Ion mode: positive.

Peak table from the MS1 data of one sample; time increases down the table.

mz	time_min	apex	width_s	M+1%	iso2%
660.108	7.28	1.7e1	3	-	-
331.063	7.29	2.4e1	6	-	-
128.953	7.31	6.2e1	9	-	-
130.009	7.31	1.9e1	18	-	-
112.018	7.32	3.4e1	8	-	-
182.986	7.33	1.3e1	5	-	-
111.989	7.35	2.1e1	11	-	-
115.967	7.36	1.8e1	11	-	-
139.988	7.37	2.2e1	4	-	-
114.972	7.37	1.6e1	2	-	-
226.171	7.38	4.9e1	4	-	-
102.015	7.38	2.1e1	4	-	-
186.954	7.39	4.2e1	14	-	-
158.004	7.39	3.1e1	3	-	-
159.960	7.41	1.7e1	6	-	-
396.196	7.42	2.6e1	4	-	-
127.041	7.42	1.7e1	4	-	-
401.153	7.42	3.5e1	5	-	-
145.931	7.45	1.6e1	3	-	-
158.002	7.46	3.8e1	8	-	-
141.962	7.46	3.8e1	14	-	-
599.118	7.46	2.1e1	5	-	-
169.979	7.46	1.5e1	7	-	-
186.958	7.47	3.7e1	7	-	-
821.128	7.49	1.3e1	3	-	-
128.957	7.50	5.1e1	5	-	-
186.951	7.50	2.9e1	5	-	-
238.061	7.52	4.2e1	4	-	-
323.068	7.53	7.9e1	4	-	-
510.161	7.53	5.9e1	3	-	-
283.048	7.53	4.9e1	4	-	-
211.128	7.53	4.1e1	4	-	-
251.119	7.53	3.1e1	3	-	-
158.006	7.53	3.0e1	5	-	-
285.054	7.53	5.7e1	3	-	-
111.984	7.53	2.4e1	5	-	-
123.119	7.53	1.8e1	5	-	-
612.250	7.55	4.5e1	5	-	-
186.959	7.55	3.9e1	4	-	-
615.250	7.55	1.6e1	4	-	-
100.513	7.55	1.5e1	14	-	-
525.107	7.57	2.0e1	4	-	-
109.106	7.57	1.5e1	5	-	-
721.343	7.59	4.5e1	4	-	-
736.316	7.59	2.3e1	2	-	-
111.084	7.59	1.6e1	3	-	-
125.097	7.59	1.6e1	4	-	-
135.117	7.59	7.0e1	4	-	-
625.414	7.59	6.9e1	4	-	-
151.110	7.59	4.1e1	4	-	-
710.353	7.59	3.3e1	3	-	-
1068.502	7.59	2.9e1	3	-	-
599.138	7.59	2.7e1	3	-	-
700.390	7.59	1.9e1	4	-	-
684.427	7.60	7.3e1	4	-	-
167.142	7.60	5.5e1	3	-	-
362.271	7.60	5.3e1	5	-	-
1097.447	7.60	5.2e1	4	-	-
389.135	7.60	4.3e1	4	-	-
1100.456	7.60	4.2e1	3	-	-
699.371	7.60	3.6e1	4	-	-
259.196	7.60	3.6e1	5	-	-
589.398	7.60	3.3e1	3	49	-
1103.462	7.60	1.8e1	4	-	-
160.116	7.60	1.3e1	2	-	-
369.180	7.61	7.8e1	3	-	-
133.103	7.61	5.7e1	4	-	-
267.060	7.61	5.1e1	4	-	-
171.101	7.61	4.6e1	4	-	-
165.130	7.63	4.7e1	5	-	-
165.123	7.64	5.4e1	6	-	-
169.976	7.64	1.5e1	2	-	-
157.998	7.64	2.3e1	4	-	-
111.522	7.64	1.4e1	7	-	-
115.969	7.64	1.4e1	7	-	-
139.990	7.65	1.3e1	6	-	-
598.274	7.67	6.2e1	4	-	-
600.257	7.67	5.8e1	4	-	-
868.305	7.67	1.3e1	3	-	-
599.268	7.68	4.6e1	4	-	-
504.172	7.68	2.5e1	5	-	-
603.257	7.68	1.6e1	3	-	-
422.211	7.68	1.5e1	3	-	-
167.145	7.69	2.3e1	3	-	-
133.102	7.70	7.4e1	4	-	-
750.245	7.70	6.5e1	3	-	-
752.255	7.70	5.3e1	4	-	-
121.104	7.70	4.9e1	5	-	-
1463.591	7.70	3.8e1	4	-	-
478.209	7.70	2.9e1	2	-	-
280.088	7.70	2.7e1	4	-	-
747.233	7.70	1.7e1	4	-	-
113.100	7.70	1.5e1	4	-	-
135.119	7.70	7.5e1	4	-	-
452.195	7.70	7.2e1	3	-	-
480.202	7.70	6.0e1	4	-	-
273.071	7.70	5.8e1	3	-	-
105.075	7.70	5.0e1	4	-	-
761.256	7.70	3.3e1	4	-	-
215.160	7.70	3.0e1	4	-	-
109.104	7.70	2.5e1	3	-	-
107.089	7.70	2.0e1	7	-	-
137.095	7.70	1.8e1	3	-	-
111.086	7.70	1.3e1	4	-	-
273.074	7.71	6.5e1	6	-	-
537.109	7.71	1.3e1	3	-	-
154.986	7.73	1.7e1	4	-	-
128.954	7.75	4.9e1	5	-	-
141.959	7.80	4.2e1	3	-	-
130.010	7.80	1.4e1	4	-	-
1461.324	7.81	2.7e1	4	-	-
114.972	7.81	1.7e1	4	-	-
128.956	7.82	5.1e1	5	-	-
111.985	7.84	2.2e1	5	-	-
158.004	7.85	3.7e1	11	-	-
100.511	7.86	1.4e1	7	-	-
139.990	7.88	1.9e1	8	-	-
309.190	7.89	1.3e1	5	-	-
112.019	7.91	3.8e1	20	-	-
682.217	7.92	5.2e1	6	-	-
100.514	7.92	1.6e1	6	-	-
618.184	7.92	1.2e1	4	-	-
487.236	7.92	3.5e1	3	-	-
552.285	7.92	1.8e1	7	-	-
115.969	7.92	1.8e1	5	-	-
283.232	7.93	7.6e1	4	-	-
684.201	7.93	3.2e1	5	-	-
576.153	7.93	2.6e1	3	-	-
655.246	7.93	1.9e1	3	-	-
1186.564	7.93	1.7e1	3	-	-
680.210	7.94	6.3e1	5	-	-
679.220	7.94	5.0e1	5	-	-
1222.467	7.94	1.8e1	3	-	-
513.242	7.95	4.1e1	5	-	-
284.232	7.96	1.6e1	6	-	-
112.022	7.97	3.0e1	2	-	-
609.255	7.97	2.4e1	3	-	-
566.275	7.97	1.5e1	4	-	-
636.180	7.97	3.0e1	4	-	-
485.258	7.97	2.4e1	5	-	-
547.250	7.98	4.9e1	3	-	-
312.106	7.98	1.5e1	4	-	-
1461.171	7.99	1.5e1	4	-	-
182.976	8.01	1.8e1	6	-	-
112.962	8.02	1.9e1	3	-	-
156.976	8.02	1.5e1	4	-	-
115.966	8.03	1.7e1	7	-	-
130.013	8.04	1.9e1	4	-	-
186.956	8.05	4.9e1	16	-	-
111.989	8.05	2.0e1	7	-	-
301.239	8.07	3.7e1	4	-	-
169.977	8.07	1.8e1	15	-	-
158.001	8.09	3.6e1	7	-	-
130.008	8.09	1.4e1	5	-	-
505.189	8.10	1.4e1	5	-	-
184.979	8.12	1.7e1	3	-	-
130.969	8.13	6.6e1	38	-	-
141.959	8.13	3.8e1	4	-	-
139.987	8.13	2.1e1	8	-	-
139.992	8.13	1.7e1	7	-	-
141.963	8.19	4.0e1	5	-	-
158.004	8.20	3.8e1	8	-	-
128.954	8.23	5.2e1	31	-	-
186.959	8.24	4.1e1	6	-	-
112.019	8.24	3.8e1	17	-	-
110.023	8.24	3.1e1	10	-	-
140.994	8.26	1.2e1	3	-	-
159.962	8.27	1.3e1	4	-	-
156.965	8.29	1.4e1	5	-	-
139.989	8.30	2.1e1	3	-	-
111.526	8.30	1.6e1	7	-	-
228.191	8.31	6.2e1	12	-	-
113.968	8.32	6.3e1	67	-	-
156.980	8.33	1.4e1	5	-	-
115.970	8.35	1.9e1	5	-	-
182.982	8.35	1.4e1	8	-	-
171.991	8.35	1.4e1	6	-	-
186.959	8.36	5.3e1	4	-	-
100.514	8.36	1.7e1	34	-	-
158.002	8.37	3.7e1	6	-	-
141.963	8.40	3.7e1	10	-	-
111.522	8.40	1.6e1	7	-	-
143.961	8.40	1.3e1	6	-	-
186.952	8.41	4.7e1	5	-	-
547.248	8.44	2.5e1	4	-	-
311.213	8.45	3.2e1	4	-	-
497.278	8.49	3.7e1	4	-	-
111.989	8.49	2.9e1	6	-	-
113.063	8.51	1.3e1	4	-	-
265.096	8.52	4.4e1	6	-	-
130.970	8.53	5.7e1	15	-	-
112.020	8.53	4.4e1	40	-	-
102.019	8.53	1.8e1	8	-	-
100.511	8.54	1.7e1	8	-	-
186.957	8.55	4.4e1	11	-	-
169.981	8.57	1.6e1	7	-	-
158.004	8.57	3.1e1	18	-	-
1461.716	8.58	2.3e1	5	-	-
115.971	8.59	2.1e1	6	-	-
141.961	8.60	5.6e1	27	-	-
432.225	8.60	3.0e1	4	-	-
387.159	8.61	2.5e1	4	-	-
432.215	8.62	2.4e1	3	-	-
111.988	8.63	2.6e1	10	-	-
130.971	8.64	4.5e1	6	-	-
159.966	8.65	1.3e1	17	-	-
128.953	8.67	4.6e1	5	-	-
111.521	8.67	1.7e1	4	-	-
476.252	8.68	2.1e1	4	-	-
139.994	8.68	1.6e1	5	-	-
265.092	8.68	5.1e1	4	-	-
186.957	8.68	4.1e1	3	-	-
157.999	8.72	3.2e1	2	-	-
139.989	8.72	2.9e1	10	-	-
536.303	8.73	1.7e1	4	-	-
241.876	8.79	1.5e1	5	-	-
112.018	8.79	4.3e1	7	-	-
230.240	8.80	1.7e1	3	-	-
113.967	8.83	6.2e1	104	12	-
186.960	8.83	3.7e1	4	-	-
184.983	8.85	2.1e1	6	-	-
111.984	8.86	2.2e1	5	-	-
159.959	8.87	1.5e1	5	-	-
275.191	8.88	3.3e1	4	-	-
128.955	8.90	5.2e1	7	-	-
128.951	8.92	4.4e1	4	-	-
141.964	8.92	3.7e1	6	-	-
171.990	8.96	1.3e1	6	-	-
154.990	8.99	1.8e1	3	-	-
114.975	8.99	1.3e1	10	-	-
279.223	9.00	3.1e1	6	-	-
102.019	9.02	1.6e1	12	-	-
130.011	9.03	2.6e1	8	-	-
169.978	9.03	1.8e1	5	-	-
302.290	9.04	1.7e1	4	-	-
111.993	9.05	1.7e1	4	-	-
100.512	9.06	2.2e1	6	-	-
141.958	9.07	3.5e1	5	-	-
489.070	9.08	3.3e1	9	-	-
106.077	9.09	2.2e1	7	-	-
129.055	9.09	1.5e1	5	-	-
281.092	9.11	6.2e1	6	-	-
425.106	9.11	6.0e1	5	-	-
489.201	9.11	5.8e1	4	-	-
419.208	9.11	5.0e1	9	-	-
487.062	9.11	3.8e1	7	-	-
370.152	9.11	1.8e1	4	-	-
222.040	9.11	1.7e1	3	-	-
115.963	9.11	1.6e1	4	-	-
102.097	9.11	1.3e1	8	-	-
405.196	9.12	6.5e1	4	-	-
486.068	9.12	6.4e1	5	-	-
110.018	9.12	2.1e1	4	-	-
425.112	9.12	6.7e1	7	-	-
791.317	9.12	6.5e1	6	-	-
258.271	9.12	2.6e1	4	-	-
182.970	9.12	1.5e1	5	-	-
101.074	9.14	1.2e1	5	-	-
184.979	9.16	1.3e1	4	-	-
186.955	9.17	3.8e1	17	-	-
158.003	9.18	3.2e1	13	-	-
154.991	9.18	1.7e1	5	-	-
159.970	9.18	1.3e1	3	-	-
1461.474	9.20	1.7e1	5	-	-
110.022	9.21	2.6e1	7	-	-
115.967	9.22	1.6e1	7	-	-
159.963	9.23	1.3e1	3	-	-
388.158	9.25	2.2e1	3	-	-
112.963	9.25	1.5e1	7	-	-
139.993	9.26	2.1e1	5	-	-
111.522	9.26	1.7e1	9	-	-
169.979	9.26	1.4e1	9	-	-
112.019	9.28	5.0e1	18	-	-
111.989	9.30	2.0e1	6	-	-
143.963	9.30	1.7e1	6	-	-
130.970	9.31	5.2e1	19	-	-
214.243	9.32	1.4e1	5	-	-
110.019	9.34	2.6e1	4	-	-
111.524	9.35	1.3e1	4	-	-
241.879	9.38	1.8e1	7	-	-
141.962	9.43	4.5e1	4	-	-
115.970	9.43	2.3e1	16	-	-
114.975	9.43	1.4e1	7	-	-
228.265	9.45	2.8e1	6	-	-
111.521	9.45	2.1e1	14	-	-
145.930	9.47	1.3e1	8	-	-
186.957	9.50	4.1e1	11	-	-
111.525	9.50	1.4e1	5	-	-
130.970	9.51	5.1e1	16	-	-
141.965	9.53	4.1e1	6	-	-
158.002	9.54	3.1e1	10	-	-
184.984	9.54	1.7e1	6	-	-
154.985	9.54	1.6e1	4	-	-
141.961	9.55	3.6e1	13	-	-
130.011	9.56	2.2e1	8	-	-
171.996	9.60	1.3e1	6	-	-
139.991	9.61	2.1e1	5	-	-
112.518	9.66	1.4e1	6	-	-
154.993	9.67	1.8e1	4	-	-
115.971	9.68	1.9e1	14	-	-
110.021	9.69	2.2e1	2	-	-
143.960	9.75	1.7e1	4	-	-
186.954	9.76	3.6e1	7	-	-
275.186	9.76	2.4e1	7	-	-
100.511	9.78	1.7e1	6	-	-
130.970	9.78	4.0e1	9	-	-
139.990	9.78	2.4e1	9	-	-
111.985	9.78	1.9e1	3	-	-
141.965	9.79	3.7e1	5	-	-
156.962	9.79	1.3e1	3	-	-
130.011	9.80	2.1e1	11	-	-
171.990	9.82	1.4e1	14	-	-
169.980	9.83	1.5e1	8	-	-
110.021	9.83	2.9e1	13	-	-
186.958	9.88	3.7e1	6	-	-
183.077	9.89	6.4e1	6	16	-
111.985	9.89	1.9e1	7	-	-
111.524	9.89	1.7e1	16	-	-
139.993	9.89	2.7e1	10	-	-
140.997	9.89	1.2e1	5	-	-
130.013	9.93	1.5e1	7	-	-
100.513	9.94	2.6e1	9	-	-
387.174	9.98	3.6e1	8	-	-
112.963	9.98	1.3e1	4	-	-
487.219	9.99	1.4e1	3	-	-
130.968	10.00	3.9e1	16	-	-
139.989	10.00	2.7e1	11	-	-
158.005	10.01	3.1e1	13	-	-
115.968	10.01	1.9e1	5	-	-
154.990	10.02	1.8e1	3	-	-
128.955	10.03	3.7e1	26	-	-
110.023	10.03	2.6e1	9	-	-
130.008	10.03	1.9e1	8	-	-
351.246	10.05	1.3e1	5	-	-
446.227	10.05	5.1e1	6	-	-
111.988	10.05	1.9e1	3	-	-
437.172	10.06	3.2e1	5	-	-
154.991	10.07	1.7e1	4	-	-
318.285	10.09	5.5e1	3	-	-
447.226	10.10	2.7e1	5	-	-
143.958	10.12	2.3e1	4	-	-
100.515	10.12	1.8e1	4	-	-
100.512	10.14	2.5e1	30	-	-
318.291	10.15	3.6e1	5	-	-
115.969	10.16	2.3e1	8	-	-
130.969	10.17	3.3e1	11	-	-
293.200	10.17	2.7e1	6	-	-
113.017	10.17	1.4e1	5	-	-
191.172	10.17	1.2e1	7	-	-
141.964	10.18	3.8e1	9	-	-
111.987	10.18	2.1e1	5	-	-
154.984	10.20	2.1e1	6	-	-
110.022	10.21	3.0e1	20	-	-
346.278	10.22	4.9e1	5	-	-
115.972	10.22	1.5e1	10	-	-
102.020	10.22	1.6e1	9	-	-
130.011	10.23	2.1e1	10	-	-
1033.454	10.23	1.9e1	5	-	-
115.967	10.24	2.2e1	14	-	-
182.968	10.24	1.4e1	4	-	-
139.989	10.25	2.9e1	4	-	-
415.183	10.27	2.3e1	4	-	-
360.294	10.29	6.5e1	12	-	-
366.127	10.29	6.3e1	6	-	-
702.302	10.29	3.0e1	3	-	-
715.278	10.29	1.9e1	5	-	-
728.250	10.29	1.5e1	2	-	-
705.276	10.30	6.0e1	7	79	-
677.317	10.30	5.7e1	4	-	-
704.765	10.30	4.4e1	5	-	-
660.313	10.31	7.7e1	8	-	-
569.196	10.31	3.3e1	6	-	-
355.261	10.31	2.2e1	3	-	-
1375.589	10.31	1.9e1	6	-	-
135.119	10.31	1.9e1	11	-	-
368.122	10.32	6.1e1	6	37	-
366.627	10.32	3.0e1	6	-	-
243.206	10.32	2.5e1	5	-	-
677.327	10.32	6.9e1	3	-	-
141.961	10.32	3.2e1	6	-	-
715.262	10.32	1.7e1	5	-	-
279.221	10.32	1.4e1	4	-	-
705.769	10.33	4.1e1	7	-	-
390.300	10.33	3.3e1	7	-	-
571.207	10.33	2.9e1	6	-	-
369.134	10.33	1.8e1	4	-	-
269.162	10.34	1.5e1	5	-	-
498.276	10.35	7.0e1	6	-	-
569.205	10.35	2.6e1	4	-	-
515.285	10.37	4.5e1	6	-	-
241.878	10.40	1.2e1	4	-	-
143.963	10.42	1.9e1	7	-	-
184.984	10.42	1.8e1	3	-	-
474.216	10.42	1.8e1	6	-	-
111.986	10.42	1.6e1	6	-	-
617.202	10.45	2.2e1	5	-	-
540.266	10.46	4.4e1	9	-	-
130.971	10.46	3.2e1	11	-	-
336.250	10.46	2.6e1	4	-	-
240.094	10.49	1.7e1	5	-	-
